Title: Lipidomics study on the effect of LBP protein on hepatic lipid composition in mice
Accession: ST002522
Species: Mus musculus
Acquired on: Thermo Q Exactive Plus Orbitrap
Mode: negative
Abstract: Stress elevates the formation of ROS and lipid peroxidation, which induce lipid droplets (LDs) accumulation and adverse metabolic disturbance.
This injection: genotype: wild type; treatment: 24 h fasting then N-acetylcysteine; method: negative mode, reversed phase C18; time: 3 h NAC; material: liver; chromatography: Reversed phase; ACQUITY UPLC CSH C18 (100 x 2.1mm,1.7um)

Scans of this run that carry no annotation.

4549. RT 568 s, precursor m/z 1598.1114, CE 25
78.9582 = 4.5
140.0111 = 7.5
196.0374 = 5.6
231.2133 = 3.1
255.2330 = 56.4
256.2362 = 11.5
285.2582 = 15.8
286.2617 = 5.3
301.2201 = 4.9
303.2334 = 6.1
329.2486 = 100.0
330.2519 = 27.1
434.2674 = 4.3
452.2789 = 11.1
453.2803 = 3.5
510.0831 = 3.4
764.5243 = 68.9
765.5282 = 64.9

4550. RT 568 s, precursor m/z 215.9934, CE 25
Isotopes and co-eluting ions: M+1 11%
144.0082 = 2.2
215.9934 = 100.0

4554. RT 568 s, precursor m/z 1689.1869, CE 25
91.0630 = 4.0
168.0419 = 4.3
224.0678 = 4.5
255.2327 = 43.3
256.2363 = 10.5
283.2693 = 33.9
284.2686 = 7.1
327.1911 = 5.5
327.2330 = 64.1
328.2365 = 20.5
331.2643 = 100.0
332.2681 = 31.0
480.3093 = 7.6
508.3399 = 11.1
794.5715 = 84.8
795.5764 = 73.6
818.5710 = 71.9
819.5746 = 77.0

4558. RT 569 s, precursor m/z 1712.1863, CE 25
90.9516 = 3.8
91.0631 = 3.5
168.0424 = 4.3
224.0692 = 3.2
229.1958 = 4.4
283.2373 = 9.8
283.2697 = 45.1
284.2422 = 3.8
284.2680 = 9.5
327.2328 = 89.5
328.2362 = 25.4
508.3407 = 15.0
509.3447 = 5.5
818.5710 = 100.0
819.5743 = 93.7
878.5934 = 3.3
879.5942 = 3.4

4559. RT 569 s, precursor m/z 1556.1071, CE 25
259.2430 = 6.1
303.2329 = 100.0
304.2363 = 31.0
418.2743 = 4.0
436.2836 = 15.0
437.2871 = 4.2
722.5136 = 45.5
723.5167 = 39.8

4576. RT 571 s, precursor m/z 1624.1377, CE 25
78.9577 = 3.1
140.0108 = 4.8
196.0371 = 3.3
231.2109 = 3.5
281.2485 = 51.2
285.2588 = 20.2
303.2329 = 10.7
329.2486 = 100.0
478.2943 = 14.2
722.5128 = 10.4
790.5398 = 85.3

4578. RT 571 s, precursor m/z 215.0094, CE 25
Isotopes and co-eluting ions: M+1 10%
214.9597 = 0.8
215.0093 = 100.0
215.1274 = 0.9

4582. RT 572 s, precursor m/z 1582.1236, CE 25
285.2585 = 5.9
303.2326 = 16.7
304.2362 = 4.1
329.2483 = 100.0
330.2516 = 30.9
418.2728 = 5.2
436.2834 = 15.0
437.2832 = 3.7
748.5287 = 55.9
749.5326 = 49.0

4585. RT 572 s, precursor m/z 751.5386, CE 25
285.2583 = 5.3
286.2620 = 6.4
287.2658 = 6.3
301.2102 = 5.2
303.2324 = 13.1
304.2354 = 16.8
305.2401 = 12.0
329.2484 = 47.7
330.2516 = 100.0
331.2549 = 81.6
332.2570 = 33.5
420.2796 = 5.4
421.2819 = 4.1
436.2826 = 4.3
437.2852 = 12.4
438.2888 = 13.4
439.2926 = 6.3
751.5382 = 98.5

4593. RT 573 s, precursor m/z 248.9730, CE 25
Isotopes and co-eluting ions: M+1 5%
248.9111 = 0.6
248.9731 = 100.0
249.0345 = 0.9
249.1500 = 0.6

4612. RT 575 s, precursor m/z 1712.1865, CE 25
90.9516 = 3.5
283.2379 = 6.4
283.2698 = 26.1
301.2228 = 3.6
327.2328 = 46.4
508.3409 = 7.3
818.5708 = 100.0

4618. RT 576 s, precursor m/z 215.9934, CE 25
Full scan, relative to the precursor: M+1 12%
144.0081 = 2.0
215.9932 = 100.0

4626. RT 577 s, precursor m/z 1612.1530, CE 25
168.0421 = 3.7
224.0682 = 3.4
255.2328 = 100.0
256.2359 = 21.0
283.2375 = 7.2
283.2701 = 24.5
284.2685 = 4.8
327.2328 = 46.0
328.2370 = 13.1
480.3092 = 3.4
508.3421 = 8.3
509.3470 = 3.7
716.5807 = 4.1
718.5394 = 59.0
719.5428 = 43.9
778.5571 = 4.0
818.5714 = 61.9
819.5746 = 66.1

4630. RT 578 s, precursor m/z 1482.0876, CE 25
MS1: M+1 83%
259.2434 = 5.1
285.2582 = 3.4
301.2130 = 5.4
303.2328 = 93.7
329.2486 = 57.5
418.2713 = 3.5
436.2825 = 9.4
444.2892 = 3.3
462.2985 = 8.9
722.5087 = 7.6
748.5289 = 100.0
749.5471 = 3.6

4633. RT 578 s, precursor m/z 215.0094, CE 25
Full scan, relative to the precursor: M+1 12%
214.9608 = 0.6
215.0094 = 100.0
215.0486 = 0.6
215.0583 = 0.9
215.1277 = 0.8

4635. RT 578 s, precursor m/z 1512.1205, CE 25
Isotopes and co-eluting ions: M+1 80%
79.8370 = 3.5
255.2328 = 99.5
480.3096 = 6.0
715.5780 = 3.8
716.5796 = 8.7
717.5840 = 8.0
718.5392 = 100.0
778.5568 = 6.8

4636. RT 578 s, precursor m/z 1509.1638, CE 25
79.5076 = 3.4
168.0423 = 4.8
255.2328 = 7.7
329.2483 = 5.9
715.5763 = 100.0
718.5392 = 6.9
775.5709 = 3.8

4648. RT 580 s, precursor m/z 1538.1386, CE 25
255.2328 = 100.0
256.2361 = 23.7
281.2485 = 54.3
282.2520 = 14.0
480.3088 = 6.7
717.5822 = 3.4
718.5392 = 48.2
719.5431 = 40.1
744.5557 = 48.1
745.5594 = 46.7

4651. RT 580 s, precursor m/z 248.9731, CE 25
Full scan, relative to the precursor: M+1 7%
248.9730 = 100.0
249.0217 = 0.5
249.0354 = 1.2
249.1498 = 0.6

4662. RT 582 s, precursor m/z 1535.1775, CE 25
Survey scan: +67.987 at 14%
79.5077 = 3.5
168.0426 = 4.4
255.2332 = 3.2
281.2487 = 4.8
329.2484 = 7.1
715.5762 = 100.0
744.5541 = 7.3
774.5446 = 3.3
775.5599 = 4.2

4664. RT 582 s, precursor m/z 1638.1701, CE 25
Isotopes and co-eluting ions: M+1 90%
82.7280 = 3.8
90.9521 = 3.2
255.2328 = 38.4
281.2482 = 62.0
283.2368 = 6.1
283.2701 = 21.4
327.2328 = 53.3
480.3117 = 3.5
508.3418 = 7.1
744.5554 = 87.2
804.5787 = 5.5
818.5719 = 100.0
818.7492 = 4.6
878.5919 = 3.3

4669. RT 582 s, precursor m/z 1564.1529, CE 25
82.7275 = 3.7
255.2328 = 43.9
281.2484 = 72.1
480.3090 = 4.2
744.5553 = 100.0
804.5767 = 5.9

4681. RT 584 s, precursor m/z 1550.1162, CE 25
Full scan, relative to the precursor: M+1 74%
87.8369 = 3.8
140.0109 = 3.3
229.1957 = 3.6
281.2489 = 3.9
283.2372 = 12.0
283.2700 = 43.5
327.2330 = 77.0
329.2476 = 6.3
480.3092 = 14.8
790.5400 = 100.0

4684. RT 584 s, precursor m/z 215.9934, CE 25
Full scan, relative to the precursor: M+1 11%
144.0087 = 2.2
215.9929 = 100.0

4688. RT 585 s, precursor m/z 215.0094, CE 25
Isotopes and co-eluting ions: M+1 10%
215.0094 = 100.0
215.0484 = 0.6
215.0585 = 0.9
215.1276 = 0.9

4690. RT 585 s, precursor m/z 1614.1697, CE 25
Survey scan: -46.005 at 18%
168.0423 = 4.1
255.2328 = 44.9
256.2360 = 9.0
259.2433 = 5.1
281.2485 = 91.1
282.2518 = 22.8
283.2642 = 39.0
284.2680 = 8.8
303.2328 = 100.0
304.2362 = 29.1
480.3078 = 5.7
508.3428 = 8.8
744.5555 = 73.7
745.5592 = 66.2
794.5707 = 78.3
795.5741 = 74.7
805.5753 = 3.7
855.5923 = 3.8

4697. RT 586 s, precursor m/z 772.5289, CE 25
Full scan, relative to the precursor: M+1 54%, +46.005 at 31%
109.9814 = 6.6
110.9340 = 6.8
129.9218 = 6.8
174.1978 = 8.0
229.1962 = 11.4
281.2498 = 43.4
282.2520 = 64.0
283.2448 = 43.9
325.2144 = 8.2
327.2327 = 100.0
457.2285 = 8.0
462.2975 = 31.9
772.5364 = 75.3

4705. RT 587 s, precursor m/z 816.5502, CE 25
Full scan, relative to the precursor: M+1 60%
140.0107 = 7.2
196.0369 = 4.9
229.1953 = 5.8
255.2327 = 4.7
279.2328 = 11.9
283.2428 = 43.0
301.2154 = 4.9
307.2645 = 9.6
309.2797 = 90.3
327.2328 = 100.0
329.2484 = 19.4
506.3258 = 16.5
756.5563 = 11.2
816.5557 = 59.8

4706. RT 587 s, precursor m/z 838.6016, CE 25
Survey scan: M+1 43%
78.9579 = 18.4
152.9949 = 39.1
283.2641 = 80.6
284.2677 = 7.4
285.2585 = 19.9
301.2298 = 9.6
303.2321 = 5.6
329.2484 = 100.0
331.2635 = 39.7
419.2573 = 49.9
420.2618 = 5.6
421.2640 = 4.8
437.2689 = 20.6
448.3217 = 5.3
466.3292 = 21.9
467.2563 = 9.5
751.5273 = 78.7
778.5760 = 96.0

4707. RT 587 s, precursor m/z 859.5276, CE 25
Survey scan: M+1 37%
140.0112 = 4.2
196.0376 = 3.4
229.1960 = 3.3
283.2364 = 6.9
283.2694 = 34.7
284.2410 = 6.7
284.2739 = 20.0
285.2707 = 3.3
303.2342 = 3.7
304.2365 = 7.0
305.2388 = 6.6
306.2415 = 4.2
327.2325 = 50.3
328.2361 = 48.1
480.3087 = 9.5
481.3141 = 9.3
791.5436 = 100.0
799.5862 = 10.1

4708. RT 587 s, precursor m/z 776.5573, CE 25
78.9580 = 3.2
168.0423 = 8.3
329.2485 = 41.9
464.3147 = 5.6
715.5774 = 4.5
716.5795 = 100.0
776.5580 = 23.7

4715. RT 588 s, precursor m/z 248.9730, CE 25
248.9112 = 0.9
248.9730 = 100.0
249.0333 = 0.6
249.1505 = 0.9

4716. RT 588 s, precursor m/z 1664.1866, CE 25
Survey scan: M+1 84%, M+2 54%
88.2847 = 3.5
259.2429 = 5.1
283.2643 = 31.6
303.2329 = 87.7
508.3414 = 9.0
794.5713 = 100.0
854.5903 = 4.2

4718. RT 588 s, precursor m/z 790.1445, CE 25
140.0109 = 6.1
196.0376 = 4.2
229.1958 = 6.3
283.2376 = 14.9
283.2699 = 57.9
327.2328 = 100.0
462.3009 = 3.2
480.3094 = 18.4

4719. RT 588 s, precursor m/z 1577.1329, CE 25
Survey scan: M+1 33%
78.9578 = 3.9
87.8376 = 3.7
140.0108 = 8.0
196.0378 = 5.0
229.1963 = 4.8
283.2360 = 14.0
283.2690 = 70.8
284.2728 = 15.8
327.2328 = 100.0
328.2363 = 32.6
331.2638 = 9.6
332.2676 = 4.8
480.3084 = 21.5
481.3125 = 8.4
766.5360 = 6.8
767.5449 = 6.4
790.5397 = 86.2
791.5436 = 90.4

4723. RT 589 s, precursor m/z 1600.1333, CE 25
78.9580 = 4.5
140.0110 = 7.0
196.0377 = 5.0
229.1959 = 5.8
283.2368 = 12.5
283.2695 = 59.2
284.2413 = 4.9
284.2674 = 14.1
327.2330 = 100.0
328.2364 = 31.6
462.2983 = 3.2
480.3098 = 16.7
481.3129 = 6.1
790.5402 = 75.4
791.5434 = 77.5

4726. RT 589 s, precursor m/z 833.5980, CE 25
94.9382 = 3.4
168.0435 = 4.8
172.7922 = 4.1
230.0961 = 3.8
280.2349 = 5.0
281.2484 = 79.3
282.2524 = 97.8
283.2549 = 61.5
284.2581 = 20.6
301.2023 = 8.6
301.2423 = 8.3
771.5776 = 6.1
772.5729 = 13.4
773.5800 = 100.0

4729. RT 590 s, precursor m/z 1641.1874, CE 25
255.2338 = 14.0
281.2488 = 100.0
282.2517 = 29.6
283.2642 = 35.3
284.2691 = 7.6
301.2131 = 30.2
303.2336 = 67.6
304.2368 = 18.3
329.2491 = 15.2
508.3352 = 7.3
744.5517 = 13.1
745.5649 = 9.4
770.5713 = 56.6
771.5786 = 41.7
794.5726 = 48.7
795.5793 = 44.7
820.5819 = 10.0
821.5885 = 18.8

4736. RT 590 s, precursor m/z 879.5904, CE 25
91.0635 = 3.7
168.0428 = 3.3
224.0697 = 4.2
229.1962 = 3.1
283.2377 = 8.0
283.2696 = 35.8
284.2428 = 8.1
284.2685 = 17.8
327.2329 = 59.5
327.2770 = 3.1
328.2365 = 47.3
508.3387 = 10.3
509.3430 = 10.3
818.5712 = 4.7
819.3965 = 3.2
819.5741 = 100.0

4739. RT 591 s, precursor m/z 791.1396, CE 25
87.9484 = 3.2
140.0109 = 11.3
196.0373 = 9.2
229.1956 = 7.1
230.1992 = 3.5
283.2365 = 15.2
283.2692 = 75.3
284.2419 = 15.6
284.2675 = 37.6
327.2328 = 100.0
328.2363 = 77.0
462.3025 = 3.2
480.3094 = 17.1
481.3131 = 14.9

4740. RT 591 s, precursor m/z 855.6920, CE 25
168.0430 = 3.7
224.0689 = 3.0
259.2436 = 5.1
260.2455 = 3.7
283.2643 = 37.3
284.2675 = 24.2
303.2328 = 95.8
304.2362 = 68.5
508.3423 = 7.5
509.3457 = 8.3
794.5710 = 4.8
795.5746 = 100.0

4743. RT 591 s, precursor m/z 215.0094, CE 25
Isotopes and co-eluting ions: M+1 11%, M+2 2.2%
214.9608 = 0.8
214.9703 = 0.5
215.0094 = 100.0
215.0482 = 0.5
215.0579 = 0.7
215.1272 = 0.8

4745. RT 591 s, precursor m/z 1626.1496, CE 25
78.9577 = 4.9
140.0108 = 7.4
196.0370 = 5.8
229.1968 = 6.0
283.2362 = 12.5
283.2692 = 57.7
284.2416 = 5.8
284.2671 = 12.4
301.2037 = 4.2
309.2789 = 3.9
327.2328 = 100.0
328.2361 = 31.3
480.3090 = 16.7
481.3163 = 6.5
790.5395 = 80.6
791.5432 = 73.6
816.5522 = 3.6
817.5557 = 4.3

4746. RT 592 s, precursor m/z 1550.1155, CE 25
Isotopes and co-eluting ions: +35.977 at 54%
87.8369 = 3.3
140.0109 = 4.1
229.1963 = 4.0
283.2375 = 12.4
283.2700 = 41.0
327.2328 = 79.1
480.3096 = 13.8
790.5398 = 100.0

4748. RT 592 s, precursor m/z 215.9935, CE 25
144.0081 = 2.2
215.9931 = 100.0

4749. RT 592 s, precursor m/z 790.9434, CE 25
140.0110 = 6.3
196.0373 = 4.5
229.1960 = 7.2
283.2369 = 16.7
283.2697 = 62.3
284.2676 = 5.1
327.2328 = 100.0
328.2358 = 12.9
462.3000 = 4.0
480.3093 = 17.9
481.3133 = 3.1

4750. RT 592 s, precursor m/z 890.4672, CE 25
78.9578 = 36.7
96.9594 = 23.0
98.9542 = 23.5
141.9592 = 45.5
152.9946 = 36.0
179.8911 = 44.7
196.0371 = 39.6
196.8940 = 31.5
241.0120 = 25.2
283.2656 = 100.0
301.2278 = 52.3
327.2362 = 20.4
546.2288 = 96.3
563.6160 = 19.9
564.2422 = 19.0
588.1790 = 24.1
830.4207 = 97.9
872.4545 = 66.7

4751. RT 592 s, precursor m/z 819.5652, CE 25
140.0108 = 12.6
148.0306 = 14.1
230.1975 = 15.4
279.2330 = 21.2
283.2648 = 51.3
284.2455 = 41.0
285.2513 = 21.5
301.2316 = 31.7
309.2806 = 28.2
310.2827 = 26.8
311.2847 = 33.7
327.2334 = 82.6
328.2370 = 82.8
329.2393 = 56.7
509.3369 = 20.5
807.3908 = 16.0
819.5698 = 100.0

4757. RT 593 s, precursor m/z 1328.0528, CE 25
87.9485 = 3.1
140.0108 = 6.3
196.0373 = 3.9
229.1960 = 4.0
283.2374 = 13.3
283.2699 = 49.4
284.2419 = 6.5
284.2673 = 15.3
327.2328 = 94.9
328.2362 = 37.2
462.3002 = 3.5
480.3091 = 18.2
481.3115 = 6.1
790.5398 = 73.8
791.5431 = 100.0

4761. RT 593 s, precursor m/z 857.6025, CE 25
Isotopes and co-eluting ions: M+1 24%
259.2431 = 4.2
281.2487 = 7.1
282.2520 = 3.9
283.2644 = 21.8
284.2677 = 26.1
285.2702 = 12.3
286.2729 = 3.9
303.2329 = 51.7
304.2363 = 70.6
305.2394 = 45.5
306.2437 = 12.5
307.2648 = 6.3
308.2676 = 4.2
509.3442 = 5.2
510.3506 = 5.2
795.5735 = 6.4
796.5781 = 10.0
797.5805 = 100.0

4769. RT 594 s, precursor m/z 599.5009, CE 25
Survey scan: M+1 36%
152.1471 = 51.4
301.2002 = 100.0
301.2337 = 96.9
400.7959 = 54.8
500.6881 = 70.0

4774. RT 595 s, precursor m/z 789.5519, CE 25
78.9579 = 21.3
152.9951 = 45.2
153.9986 = 4.2
281.2487 = 30.4
282.2521 = 18.7
283.2654 = 63.7
284.2682 = 40.6
327.2330 = 19.6
328.2356 = 5.3
417.2400 = 7.8
418.2481 = 9.5
419.2567 = 39.9
420.2607 = 40.1
437.2679 = 13.2
438.2705 = 13.5
701.5116 = 6.6
702.5164 = 100.0
789.5462 = 41.8

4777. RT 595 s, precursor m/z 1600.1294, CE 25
78.9579 = 3.0
87.8368 = 3.5
140.0111 = 4.6
229.1954 = 4.1
283.2368 = 11.7
283.2696 = 45.5
327.2329 = 78.4
480.3102 = 15.3
790.5397 = 100.0

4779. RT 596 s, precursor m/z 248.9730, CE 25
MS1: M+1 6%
248.9112 = 0.6
248.9729 = 100.0
249.0347 = 1.1

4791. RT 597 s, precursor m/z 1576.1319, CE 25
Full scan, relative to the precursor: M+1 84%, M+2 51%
87.8367 = 3.7
140.0112 = 4.3
196.0382 = 3.3
229.1963 = 4.7
283.2369 = 10.4
283.2694 = 46.9
327.2328 = 83.3
462.2998 = 3.0
480.3098 = 15.4
790.5392 = 100.0

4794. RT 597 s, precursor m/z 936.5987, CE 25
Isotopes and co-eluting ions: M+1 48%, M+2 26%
86.0600 = 3.6
104.0657 = 3.6
122.0003 = 5.6
144.8965 = 3.2
229.1958 = 4.7
283.2430 = 29.5
301.2003 = 4.9
301.2370 = 5.8
327.2331 = 82.8
403.2627 = 21.5
446.3022 = 5.4
464.3140 = 21.4
774.5448 = 100.0
816.5520 = 3.4
936.6006 = 67.3

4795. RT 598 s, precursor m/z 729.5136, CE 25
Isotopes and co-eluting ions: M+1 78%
111.0977 = 16.8
152.0195 = 22.6
269.2481 = 40.2
279.2321 = 100.0
280.2366 = 77.2
301.2392 = 35.3
319.1216 = 19.2
519.1967 = 24.2
567.8465 = 21.3

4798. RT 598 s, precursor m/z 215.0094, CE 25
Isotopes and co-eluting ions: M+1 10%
214.9607 = 0.5
215.0094 = 100.0
215.0485 = 0.6
215.0577 = 0.8
215.1277 = 1.0

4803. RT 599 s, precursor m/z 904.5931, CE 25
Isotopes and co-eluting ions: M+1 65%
152.9949 = 6.2
279.2328 = 100.0
283.2642 = 33.7
301.2036 = 3.7
301.2378 = 4.6
419.2569 = 4.2
480.3104 = 8.3
742.5396 = 78.1
904.5939 = 60.6

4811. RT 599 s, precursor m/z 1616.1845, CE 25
85.6181 = 3.6
279.2328 = 88.9
283.2640 = 28.9
508.3408 = 6.0
770.5702 = 100.0
830.5930 = 5.3

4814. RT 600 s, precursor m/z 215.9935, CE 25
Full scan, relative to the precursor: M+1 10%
144.0080 = 2.5
215.9932 = 100.0

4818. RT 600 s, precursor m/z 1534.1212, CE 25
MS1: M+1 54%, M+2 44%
83.1695 = 4.1
98.2740 = 3.8
113.5739 = 3.7
114.5972 = 3.7
269.3027 = 3.7
285.2593 = 20.7
301.2168 = 5.7
311.1186 = 3.4
329.2485 = 100.0
329.7380 = 3.6
350.6783 = 3.6
418.2755 = 4.8
436.2851 = 21.5
478.5033 = 3.4
679.1464 = 3.4
748.5299 = 97.9
748.6806 = 5.9
1131.3352 = 3.4

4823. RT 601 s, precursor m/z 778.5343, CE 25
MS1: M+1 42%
140.0108 = 5.8
196.0373 = 4.1
231.2110 = 3.3
255.2328 = 99.5
269.2486 = 54.3
283.2645 = 3.0
285.2589 = 23.3
315.2332 = 4.1
329.2485 = 100.0
331.2638 = 8.3
466.2931 = 13.8
480.3086 = 6.6
718.5374 = 46.2
778.5416 = 42.4

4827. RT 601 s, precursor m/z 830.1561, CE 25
279.2328 = 100.0
283.2642 = 32.2
508.3409 = 6.5
770.5707 = 62.0

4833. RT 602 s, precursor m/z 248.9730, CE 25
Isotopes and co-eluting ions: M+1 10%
248.9111 = 0.6
248.9730 = 100.0
249.0341 = 1.0
249.1498 = 0.6

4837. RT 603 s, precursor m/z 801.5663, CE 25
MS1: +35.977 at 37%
152.9952 = 7.4
283.2645 = 32.9
307.2642 = 100.0
355.2628 = 3.8
356.2660 = 4.3
511.3062 = 3.8
741.5919 = 15.5
801.5659 = 84.4

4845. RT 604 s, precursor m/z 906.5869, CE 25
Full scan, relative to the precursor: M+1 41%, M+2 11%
78.9579 = 3.1
122.0001 = 6.2
229.1964 = 5.6
283.2422 = 30.5
301.2129 = 6.2
303.2341 = 4.1
327.2328 = 96.0
329.2488 = 4.1
403.2643 = 18.0
446.3044 = 7.3
464.3158 = 18.1
506.3258 = 3.1
774.5464 = 82.1
816.5547 = 8.5
846.5934 = 12.1
906.5876 = 100.0

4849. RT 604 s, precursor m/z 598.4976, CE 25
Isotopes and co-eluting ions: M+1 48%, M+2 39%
85.1187 = 81.5
229.1760 = 76.5
229.1993 = 82.9
301.2314 = 100.0
461.4347 = 86.4
533.3916 = 78.3

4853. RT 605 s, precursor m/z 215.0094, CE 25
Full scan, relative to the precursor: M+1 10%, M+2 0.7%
214.9606 = 0.6
215.0094 = 100.0
215.0482 = 0.7
215.0576 = 0.7
215.1276 = 1.0

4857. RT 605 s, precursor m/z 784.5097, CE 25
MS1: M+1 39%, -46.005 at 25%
253.2160 = 4.6
255.2324 = 58.9
281.2484 = 100.0
288.7601 = 3.0
452.2791 = 5.4
536.2222 = 3.6
602.7554 = 3.3
689.7195 = 3.4
716.5233 = 78.9
784.5214 = 3.2

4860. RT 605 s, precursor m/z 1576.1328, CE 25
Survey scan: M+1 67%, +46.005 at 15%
78.9491 = 4.4
85.4484 = 4.5
87.6518 = 4.7
110.9360 = 4.1
174.9114 = 4.3
196.0371 = 4.2
259.2427 = 5.1
283.2672 = 73.1
301.2066 = 21.1
301.2477 = 6.4
303.2329 = 100.0
327.2322 = 55.0
480.3105 = 20.1
565.1088 = 4.2
725.3847 = 5.3
766.5411 = 78.8
790.5380 = 69.1
861.3905 = 4.7

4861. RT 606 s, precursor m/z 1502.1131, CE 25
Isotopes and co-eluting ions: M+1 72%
108.5506 = 4.5
116.6318 = 4.7
229.9996 = 4.5
240.7118 = 4.9
255.2331 = 53.9
281.2485 = 100.0
283.2649 = 6.7
301.2188 = 5.0
303.2327 = 10.4
304.2390 = 6.1
363.3898 = 4.3
368.0403 = 4.3
452.2811 = 7.6
677.0558 = 5.0
716.5233 = 89.8
768.5441 = 5.3
907.6944 = 4.3
1253.2789 = 4.4

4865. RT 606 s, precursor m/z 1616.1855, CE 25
98.2633 = 4.1
219.4963 = 4.6
279.2328 = 91.9
283.2638 = 44.7
284.2682 = 8.7
301.2217 = 12.6
303.2332 = 33.7
304.2378 = 14.5
508.3380 = 4.4
540.7094 = 4.5
766.5428 = 11.8
767.5386 = 23.5
768.5468 = 10.9
770.5703 = 100.0
830.5824 = 5.4
1050.0197 = 4.3
1158.4056 = 4.5
1231.8422 = 4.2

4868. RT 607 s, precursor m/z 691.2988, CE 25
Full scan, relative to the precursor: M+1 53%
110.9322 = 9.4
143.1254 = 7.7
188.9845 = 9.4
255.2325 = 47.1
256.2357 = 37.9
299.0543 = 7.6
301.2126 = 22.1
438.5081 = 8.6
561.1992 = 38.3
629.2642 = 24.9
645.2975 = 100.0
